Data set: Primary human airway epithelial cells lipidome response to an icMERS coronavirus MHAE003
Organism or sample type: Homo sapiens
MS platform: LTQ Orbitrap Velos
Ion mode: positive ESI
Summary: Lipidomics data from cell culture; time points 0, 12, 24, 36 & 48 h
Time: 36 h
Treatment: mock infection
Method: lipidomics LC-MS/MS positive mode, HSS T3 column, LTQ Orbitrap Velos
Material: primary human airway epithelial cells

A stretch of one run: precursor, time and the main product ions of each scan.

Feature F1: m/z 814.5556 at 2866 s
184.0404	61
629.6654	100
716.7628	6
727.7800	7
738.7454	6
755.7983	7
756.6943	11
770.4735	8
779.8113	9
796.7301	47

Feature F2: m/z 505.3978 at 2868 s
209.1929	5
283.0723	6
359.3980	5
416.0741	6
445.4849	11
449.4951	15
459.4279	8
469.4939	7
487.5711	100
497.0274	6

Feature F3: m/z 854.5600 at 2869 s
287.0384	45
575.6498	27
624.7438	16
669.7335	15
742.8312	19
767.4006	20
818.7015	15
822.8390	17
836.8955	71
837.7579	100

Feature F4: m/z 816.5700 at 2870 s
184.0907	20
210.2348	21
461.2313	12
463.2713	14
534.4750	8
631.6791	100
729.5507	16
782.6793	17
798.7144	47
799.8048	27

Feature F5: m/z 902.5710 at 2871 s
133.0858	10
138.1272	5
184.0715	13
199.1658	5
227.1998	100
228.2028	19
255.2324	10
461.2002	5
463.2206	10
817.4919	39

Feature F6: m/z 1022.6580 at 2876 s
264.3256	28
518.5520	86
520.5724	13
536.5775	100
698.7518	31
842.9021	19
859.8899	22
860.8110	71
937.6509	17
1004.8411	52

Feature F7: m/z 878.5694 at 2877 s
286.9291	100
461.2672	5
615.6154	5
623.4042	8
791.7614	7
793.6497	7
802.6918	5
818.7499	8
860.8398	12
861.7303	15

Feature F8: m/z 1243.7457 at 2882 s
624.2758	14
917.9127	14
929.9012	16
930.8015	16
952.7881	14
958.7980	20
971.9985	28
1170.9371	17
1225.9709	100
1226.9343	23

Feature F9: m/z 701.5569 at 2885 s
184.0347	100
641.4819	13
642.4762	9
683.6158	15

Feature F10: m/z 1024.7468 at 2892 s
227.1999	46
255.2310	100
283.2625	48

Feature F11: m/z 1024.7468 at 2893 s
227.2060	31
255.2458	100
283.2681	74
515.4781	4
1007.7694	19

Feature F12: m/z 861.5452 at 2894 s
479.2843	35
497.3307	59
499.2687	12
501.2611	25
575.5437	11
601.6934	100
676.8025	35
801.7617	14
843.7021	77
844.7255	21

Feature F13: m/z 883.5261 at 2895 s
283.0290	79
601.6046	37
622.7228	5
623.6278	100
641.7206	8

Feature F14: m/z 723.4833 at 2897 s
146.9811	14
184.0726	56
185.0765	8
540.4736	100
664.4647	43

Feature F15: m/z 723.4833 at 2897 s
184.0555	9
390.3685	10
391.3368	5
540.5195	6
663.6786	5
664.5734	100
704.7478	7
705.6217	16
706.6272	5

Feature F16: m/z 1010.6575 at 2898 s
281.8131	8
506.6568	33
524.5712	12
668.7704	8
830.8112	11
848.7764	34
980.6957	9
991.9594	9
992.8879	100
993.8976	15

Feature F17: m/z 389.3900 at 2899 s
109.1431	10
135.1033	57
149.1684	27
151.1468	29
175.1653	40
189.2306	9
203.1889	26
245.3042	9
371.3921	100
372.3839	29

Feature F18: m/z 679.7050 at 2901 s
184.0726	100
185.0763	15
340.3562	55

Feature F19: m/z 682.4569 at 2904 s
184.1896	8
340.3690	29
342.3553	100
541.7042	10
622.6274	9
624.6296	9
626.5646	10
639.5376	11
664.6620	30
665.5905	35

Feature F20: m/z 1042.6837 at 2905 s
538.6188	17
556.6753	100
718.6005	22
880.7441	38
951.4773	9
1024.9200	7

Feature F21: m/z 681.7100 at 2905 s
184.0724	87
185.0770	28
185.1312	6
186.0769	19
280.2399	5
340.3556	60
341.3595	100
342.3625	49
423.4121	6
549.0595	6

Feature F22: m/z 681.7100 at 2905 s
340.4100	52
341.3909	100
342.3876	53

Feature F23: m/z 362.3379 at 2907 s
95.9610	4
109.1009	7
123.1168	5
233.0092	4
245.7586	4
264.8549	4
344.3275	7
362.3394	100

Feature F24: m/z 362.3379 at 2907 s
194.2459	59
234.2779	32
242.2759	29
263.2905	31
278.3041	40
287.3246	33
306.2936	53
327.3964	37
344.4265	92
345.3263	100

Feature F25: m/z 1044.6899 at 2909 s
539.6628	14
540.5869	13
556.5677	43
557.6158	100
558.6338	77
719.7758	17
720.7880	32
882.7728	99
953.7932	21
1027.0863	17

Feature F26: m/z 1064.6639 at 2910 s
902.8190	100
903.8210	42

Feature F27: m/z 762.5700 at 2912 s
184.0201	17
575.6190	13
576.6963	14
577.5963	100
621.6249	41
675.5018	5
703.6332	5
744.6481	8

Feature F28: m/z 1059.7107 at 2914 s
498.2929	26
704.6567	36
916.6107	35
940.1088	25
969.1888	31
1014.3032	69
1023.8123	31
1039.8505	42
1041.8273	100
1042.9517	32

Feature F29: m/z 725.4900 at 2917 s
361.3816	19
362.2967	15
364.2841	87
365.2908	31
627.6888	14
665.5137	100
666.6428	40
667.6127	33
706.8195	27
707.6970	40

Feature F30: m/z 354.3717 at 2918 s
103.0912	100
175.0952	58
326.3973	7
336.3872	33
337.3471	38

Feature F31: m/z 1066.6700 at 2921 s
527.1562	1
902.6166	3
903.6181	16
904.6221	8
1065.0094	1
1065.1207	1
1066.6752	100

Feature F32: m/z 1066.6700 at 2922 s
902.8248	17
903.8201	100
904.8110	46
905.7974	8

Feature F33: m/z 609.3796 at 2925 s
296.3485	9
548.7515	9
549.7365	20
551.5074	17
552.4803	22
553.4938	40
573.6215	8
590.7398	85
591.6319	100
592.5200	16

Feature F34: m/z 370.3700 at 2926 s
339.3248	46
370.3694	100

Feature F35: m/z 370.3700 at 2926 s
312.3546	4
339.3757	100
353.3148	5

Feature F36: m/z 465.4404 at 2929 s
123.0818	9
155.1249	30
236.2883	52
237.2543	21
265.2984	11
393.4512	16
409.4429	85
446.5363	53
447.5306	100
448.4443	12

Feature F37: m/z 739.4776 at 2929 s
184.0725	100
185.0763	21
186.0768	8

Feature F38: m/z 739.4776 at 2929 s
184.0712	100
185.0514	27
377.2580	20
459.2993	26
599.5717	45
680.5641	32
681.5448	56
721.7722	20
722.6987	64
723.6613	15

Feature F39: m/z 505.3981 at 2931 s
449.3539	19
459.5500	10
487.5233	100
488.5467	8
497.1239	6

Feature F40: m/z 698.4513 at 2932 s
362.2906	4
384.4662	13
638.5674	14
639.5657	9
680.9112	16
681.5744	100

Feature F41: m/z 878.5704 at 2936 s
255.2569	20
287.0970	69
612.6324	19
793.7505	100
819.0590	20
820.7170	22
835.6005	20
842.8710	20
855.9796	46
860.9232	81

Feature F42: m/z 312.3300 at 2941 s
83.1110	10
181.1584	9
192.1254	11
224.2086	7
251.1849	6
252.1592	7
256.2589	15
284.3363	9
294.2423	100
295.2293	12

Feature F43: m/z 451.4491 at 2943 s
111.1367	5
123.1145	14
125.1387	7
151.1846	15
179.1798	6
193.2137	9
419.4456	17
432.5193	7
433.5161	100
434.5070	31

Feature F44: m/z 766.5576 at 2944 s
339.3839	6
377.3561	13
390.3016	7
475.4655	6
490.4080	7
625.6658	100
707.5836	21
708.7452	5
748.6759	25
749.7029	10

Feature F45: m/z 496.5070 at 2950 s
436.5038	4
440.4274	5
461.5135	4
478.5595	53
479.5121	100
480.3660	4

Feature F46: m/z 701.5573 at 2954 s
184.0599	100
641.6000	23
642.5753	8
683.6880	16

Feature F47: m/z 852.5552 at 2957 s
184.1385	58
306.0617	23
669.8234	17
737.8284	16
765.7867	32
792.7877	21
793.8173	17
794.7620	39
834.6630	100
835.7350	35

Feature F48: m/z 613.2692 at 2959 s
239.2097	40
340.0940	20
594.8539	7
596.2541	100

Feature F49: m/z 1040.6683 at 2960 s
518.7787	8
536.6139	25
554.6685	14
716.7247	4
860.7888	18
878.7625	6
1022.8488	100
1023.9397	8

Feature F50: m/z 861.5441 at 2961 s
518.6655	14
519.5860	26
536.6827	9
537.6130	31
601.6979	58
605.3712	7
676.6844	11
730.6610	100
843.7129	16
844.7397	7

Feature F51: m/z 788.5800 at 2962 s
184.0160	34
601.6882	13
602.6203	17
603.6099	100
604.2789	4
730.6987	12
770.7976	4

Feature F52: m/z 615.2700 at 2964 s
239.2164	25
241.2679	11
340.0688	9
342.0567	9
502.5278	4
596.8116	5
597.7170	29
598.4377	100

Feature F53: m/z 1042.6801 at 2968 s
537.7003	8
538.5690	6
556.7056	22
718.9844	7
862.8942	5
880.8252	10
951.1586	8
951.9061	10
1024.9001	100

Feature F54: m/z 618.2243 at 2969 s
308.2997	7
506.5024	10
520.5695	7
560.4886	10
561.5300	13
571.6093	7
581.7230	9
599.6713	100
600.5897	59
601.5530	11

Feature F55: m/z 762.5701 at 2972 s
184.0074	26
575.6042	11
576.6206	19
577.5947	100
621.5721	6
703.6090	4
704.6621	16
744.5831	13

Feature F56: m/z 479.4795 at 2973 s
109.0817	40
111.0953	26
123.0741	36
125.0811	29
137.0373	25
151.0836	54
165.1319	27
193.1185	40
443.5097	45
461.4997	100

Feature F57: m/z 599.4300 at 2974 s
267.2752	55
268.2481	15
482.5895	12
487.4366	15
541.4846	15
542.4810	19
543.4296	70
580.7002	92
581.6478	100
582.5987	13

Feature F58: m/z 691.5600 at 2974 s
184.0726	100
185.0762	26
186.0770	12

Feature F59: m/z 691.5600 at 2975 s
184.0280	100
185.0350	31
186.0493	11
672.6789	5
673.6727	15

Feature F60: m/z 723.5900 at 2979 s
184.0726	100
185.0762	24
186.0767	10
540.4727	10
664.4634	8
